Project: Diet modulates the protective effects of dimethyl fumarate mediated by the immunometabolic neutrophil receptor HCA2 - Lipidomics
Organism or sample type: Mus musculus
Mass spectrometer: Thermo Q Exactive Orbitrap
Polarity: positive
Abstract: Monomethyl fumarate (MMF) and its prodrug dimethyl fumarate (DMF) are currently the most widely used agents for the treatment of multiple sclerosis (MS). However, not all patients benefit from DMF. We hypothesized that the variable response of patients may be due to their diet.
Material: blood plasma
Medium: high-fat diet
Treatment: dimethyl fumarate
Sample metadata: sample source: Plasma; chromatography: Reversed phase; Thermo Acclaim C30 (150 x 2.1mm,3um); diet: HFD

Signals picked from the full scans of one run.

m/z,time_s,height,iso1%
876.218,178,2.0e6,-
600.726,178,1.8e6,-
615.066,178,1.7e6,141
1229.761,178,9.6e5,-
855.203,181,9.3e6,176
884.555,181,8.3e6,177
826.524,181,5.0e6,78
972.607,181,4.9e6,90
847.545,181,4.9e6,70
869.559,181,4.0e6,106
959.272,181,3.7e6,-
930.593,181,2.8e6,-
871.891,181,2.8e6,-
690.188,181,2.8e6,-
864.873,181,2.6e6,-
1002.626,181,2.4e6,-
959.610,181,2.2e6,-
1295.806,181,2.1e6,-
878.880,181,2.0e6,105
959.944,181,1.9e6,-
803.519,181,1.8e6,105
979.622,181,1.5e6,-
768.240,181,1.4e6,-
876.550,181,1.4e6,-
426.355,184,8.5e6,-
812.181,184,3.9e6,-
781.827,184,3.6e6,-
893.889,184,2.7e6,-
797.843,184,1.8e6,-
840.529,187,8.0e6,140
1509.481,187,6.5e6,-
1029.622,187,5.8e6,-
856.545,187,4.9e6,-
915.918,187,3.7e6,-
1317.816,187,3.3e6,-
857.217,187,3.0e6,-
805.838,187,2.8e6,-
849.528,187,2.2e6,127
1318.317,187,2.1e6,-
1230.266,187,2.1e6,-
835.861,187,1.6e6,-
419.253,187,1.5e6,-
1251.774,187,1.5e6,133
766.483,187,1.5e6,-
855.872,190,9.4e6,40
459.245,190,7.9e6,31
1014.152,190,5.2e6,-
826.856,190,4.1e6,-
827.193,190,3.1e6,129
767.151,190,3.0e6,-
825.533,190,2.5e6,140
1296.807,190,2.4e6,-
864.207,190,2.3e6,-
820.179,190,2.0e6,119
776.487,190,1.5e6,-
752.811,190,1.5e6,127
454.290,193,9.1e6,-
811.178,193,7.0e6,110
825.853,193,6.7e6,145
1534.992,193,6.4e6,115
1068.691,193,5.7e6,-
796.503,193,4.5e6,106
782.162,193,4.3e6,79
777.167,193,3.7e6,-
1023.719,193,3.2e6,-
834.854,193,2.1e6,161
313.271,193,2.0e6,-
989.635,193,1.8e6,-
1056.641,193,1.6e6,-
1186.240,193,1.5e6,-
511.386,195,5.9e6,-
1561.010,195,5.6e6,-
1093.714,195,4.3e6,-
1587.025,195,4.1e6,100
738.136,195,2.5e6,-
607.067,195,1.8e6,-
762.492,199,3.1e6,172
752.477,199,2.4e6,-
777.502,199,2.4e6,96
680.444,199,2.1e6,76
748.820,199,2.0e6,-
767.820,199,2.0e6,-
945.606,199,2.0e6,-
695.119,199,1.7e6,-
718.466,201,8.4e6,131
551.378,201,7.1e6,28
487.349,201,6.1e6,24
733.141,201,6.0e6,128
747.817,201,5.5e6,86
560.308,201,5.0e6,29
892.536,201,2.7e6,118
1031.696,201,2.4e6,-
621.742,201,1.8e6,128
884.021,201,1.6e6,96
492.305,201,1.4e6,-
791.842,201,1.4e6,-
1002.644,204,7.0e6,101
480.306,204,6.1e6,30
1024.658,204,5.3e6,85
835.546,204,3.9e6,93
1046.665,204,3.1e6,129
1053.676,204,2.8e6,40
1069.186,204,2.8e6,-
901.585,204,2.8e6,-
862.008,204,2.6e6,67
1091.697,204,2.6e6,-
651.093,204,2.3e6,-
928.092,204,2.2e6,-
636.418,204,1.9e6,98
914.549,204,1.7e6,67
923.597,204,1.6e6,-
612.321,204,1.4e6,-
651.762,204,1.3e6,-
740.548,204,7.8e5,-
696.521,204,5.2e5,-
980.631,207,9.0e6,99
570.350,207,7.4e6,-
848.509,207,5.3e6,77
804.483,207,4.6e6,76
857.557,207,4.5e6,67
826.496,207,4.3e6,105
870.522,207,4.1e6,93
839.996,207,3.3e6,75
817.982,207,3.2e6,110
879.571,207,3.2e6,104
795.970,207,3.1e6,90
562.344,207,2.6e6,-
813.531,207,2.5e6,97
906.078,207,2.3e6,85
309.277,207,1.9e6,-
607.402,207,1.8e6,-
610.063,207,1.4e6,-
950.105,207,1.2e6,138
592.392,207,1.1e6,140
352.319,207,1.0e6,-
982.637,207,9.1e5,-
625.074,207,8.9e5,-
765.442,207,8.5e5,49
743.430,207,8.3e5,-
502.324,207,7.8e5,-
929.592,207,6.2e5,-
542.318,207,5.6e5,-
480.342,209,6.6e6,27
862.053,209,3.7e6,94
884.065,209,3.4e6,48
773.956,209,2.8e6,81
782.469,209,2.5e6,79
751.944,209,1.5e6,93
511.276,209,1.0e6,-
787.458,209,7.3e5,-
639.415,209,7.1e5,-
846.537,209,4.5e5,95
586.388,212,8.2e6,84
818.026,212,5.4e6,77
840.039,212,3.8e6,50
791.520,212,2.0e6,70
598.383,212,1.9e6,36
769.506,212,1.7e6,73
760.457,212,1.4e6,46
747.494,212,1.1e6,64
912.576,212,9.1e5,-
729.930,212,8.6e5,103
810.014,212,7.5e5,-
1326.777,212,7.3e5,68
890.564,212,6.8e5,85
828.598,212,6.5e5,-
595.388,212,6.3e5,71
581.047,212,5.3e5,-
1370.799,212,4.6e5,-
725.513,212,3.3e5,-
796.014,215,3.4e6,50
571.713,215,3.0e6,114
445.266,215,2.1e6,-
1238.725,215,1.0e6,85
557.038,215,9.6e5,128
1282.750,215,9.5e5,78
885.566,215,8.0e5,-
1111.504,215,7.0e5,73
725.982,215,5.9e5,-
1547.995,215,4.7e5,-
913.077,215,4.6e5,-
510.314,215,3.9e5,-
743.977,215,3.2e5,-
473.261,218,3.7e6,21
774.001,218,2.7e6,101
751.988,218,2.1e6,96
1125.518,218,1.9e6,70
492.342,218,1.6e6,-
548.309,218,1.3e6,27
1194.698,218,1.2e6,54
1097.524,218,7.6e5,95
438.295,218,6.7e5,-
600.321,218,5.5e5,-
1138.522,218,2.8e5,-
760.501,221,1.0e7,80
738.488,221,6.8e6,65
676.231,221,3.6e6,46
716.476,221,3.2e6,84
614.178,221,2.0e6,34
657.200,221,1.2e6,31
1150.672,221,1.0e6,72
729.976,221,8.7e5,67
1231.340,221,6.1e5,-
656.166,221,4.9e5,-
706.143,221,4.6e5,-
1247.334,221,4.0e5,-
1371.894,221,3.4e5,-
1133.647,221,3.3e5,-
1326.861,221,3.1e5,-
536.368,223,7.8e6,26
530.355,223,3.9e6,-
694.462,223,1.7e6,76
558.350,223,1.6e6,30
574.384,223,1.2e6,32
471.282,223,1.2e6,-
601.332,223,8.1e5,-
684.161,223,7.8e5,-
1106.646,223,7.7e5,73
672.449,223,7.4e5,79
1062.620,223,6.4e5,-
482.403,223,5.7e5,-
554.173,226,5.7e6,51
371.099,226,5.1e6,-
355.068,226,2.4e6,-
856.210,226,5.1e5,-
914.913,226,4.7e5,-
885.896,226,4.6e5,-
311.293,226,3.9e5,-
871.222,229,6.0e5,-
826.861,229,4.7e5,-
944.599,229,3.9e5,-
299.256,229,3.7e5,-
1139.536,231,1.0e7,73
1137.699,231,6.7e6,71
1161.518,231,3.8e6,-
650.437,231,3.1e6,39
614.338,231,2.7e6,-
1041.680,231,2.3e6,43
835.532,231,4.4e5,-
338.339,231,3.1e5,-
600.400,234,3.5e6,-
1365.388,236,4.6e6,111
808.030,236,4.2e6,106
1366.891,236,4.0e6,-
1103.705,236,3.6e6,151
524.316,238,7.0e6,-
1856.257,238,6.7e6,-
1047.847,238,5.3e6,-
1628.067,238,3.2e6,101
1019.700,238,2.8e6,66
1328.886,238,2.6e6,-
1058.721,238,2.6e6,159
916.103,238,2.4e6,-
1661.059,238,2.3e6,99
524.495,238,2.2e6,-
1361.378,238,2.1e6,-
1067.701,238,2.0e6,-
524.445,238,1.9e6,-
447.285,238,1.6e6,-
262.180,238,1.6e6,-
1045.711,238,1.4e6,-
524.247,238,1.4e6,-
869.370,238,1.4e6,-
631.086,238,1.3e6,-
524.687,238,1.2e6,-
2116.437,240,7.2e6,169
1085.686,240,6.3e6,67
261.929,240,2.6e6,-
1075.189,240,2.3e6,-
660.437,240,1.1e6,-
1065.682,240,9.4e5,-
1365.888,243,4.6e6,-
341.303,243,2.8e6,37
894.089,243,1.3e6,-
1005.683,245,5.5e6,-
1095.728,245,5.1e6,42
1027.666,245,4.9e6,51
562.325,247,9.3e6,27
1049.649,247,2.3e6,50
1127.669,247,9.4e5,-
828.050,247,8.3e5,-
572.366,249,5.1e6,36
614.338,249,4.6e6,32
526.287,249,1.2e6,24
913.334,249,1.1e6,-
513.294,249,9.1e5,-
682.326,249,7.6e5,-
504.303,249,7.5e5,-
617.178,249,6.5e5,-
784.576,249,5.9e5,-
806.038,249,5.5e5,-
1061.747,249,5.3e5,-
783.523,249,4.4e5,89
576.401,251,1.6e6,30
518.320,251,1.1e6,-
544.337,251,8.4e5,-
465.233,251,7.0e5,-
696.523,251,5.1e5,-
598.383,251,4.5e5,-
750.312,251,3.5e5,-
730.566,251,3.0e5,-
931.672,252,3.5e5,-
338.341,252,3.2e5,-
678.469,252,2.7e5,-
386.324,252,2.5e5,-
368.315,252,2.4e5,-
408.307,253,2.6e6,23
793.626,253,2.4e6,49
771.644,253,1.6e6,53
424.281,253,1.2e6,26
362.302,253,1.0e6,-
406.291,253,8.3e5,-
250.177,253,4.3e5,-
686.541,253,2.9e5,52
542.321,253,2.2e5,-
1040.700,253,2.1e5,-
340.393,253,2.1e5,-
628.193,255,4.6e6,58
371.100,255,4.0e5,-
366.218,255,3.5e5,-
355.069,255,3.1e5,-
1019.187,255,2.3e5,-
652.497,255,2.0e5,-
445.119,255,1.8e5,-
585.269,256,1.5e6,40
607.251,256,3.5e5,48
299.138,256,3.3e5,-
642.514,256,3.2e5,-
1130.616,256,2.9e5,-
651.215,256,2.1e5,-
508.376,258,1.6e6,32
465.317,258,3.3e5,-
629.232,258,2.9e5,-
573.449,258,2.9e5,41
898.589,258,2.8e5,-
530.357,258,2.5e5,29
613.443,258,2.2e5,-
598.487,258,2.1e5,-
480.380,258,2.0e5,-
930.634,258,1.9e5,108
440.292,260,4.3e5,24
707.506,260,3.0e5,48
746.474,260,2.6e5,48
375.226,260,2.3e5,-
732.480,260,1.9e5,61
560.367,261,8.1e6,31
501.294,261,1.7e6,29
532.373,261,1.5e6,25
576.341,261,5.0e5,25
602.417,261,3.0e5,-
554.461,261,2.6e5,-
538.429,261,2.6e5,35
510.391,264,9.8e6,31
489.312,264,1.4e6,30
511.294,264,1.1e6,33
520.375,264,7.2e5,30
466.329,264,5.1e5,27
473.300,264,4.4e5,31
469.388,264,4.0e5,35
491.370,264,3.5e5,-
521.420,264,2.3e5,46
920.686,264,2.1e5,-
561.410,264,1.9e5,-
793.627,266,5.2e6,48
771.645,266,2.9e6,47
710.197,266,1.9e6,65
362.302,266,1.2e6,22
896.613,266,9.8e5,53
266.172,266,8.3e5,15
536.407,266,5.8e5,30
564.402,266,3.9e5,38
876.662,266,3.3e5,66
431.384,266,3.0e5,-
715.153,266,2.4e5,-
334.308,266,2.3e5,-
445.374,266,1.9e5,-
832.635,268,3.7e5,51
466.410,268,1.8e5,-
584.428,268,1.8e5,-
678.471,270,1.4e6,42
788.610,270,6.2e5,44
628.434,270,2.9e5,-
577.370,270,2.2e5,30
468.345,270,2.2e5,-
700.453,270,1.9e5,49
792.202,270,1.7e5,62
744.584,273,5.0e5,41
503.329,273,3.7e5,30
547.293,273,2.1e5,35
562.423,274,4.7e5,31
672.461,274,4.2e5,44
456.405,274,2.8e5,31
328.321,274,2.4e5,-
700.558,276,5.0e5,36
493.350,277,1.8e5,-
656.531,279,5.2e5,39
971.565,279,4.3e5,-
629.438,279,2.0e5,43
955.591,280,1.1e6,62
720.458,280,1.1e6,45
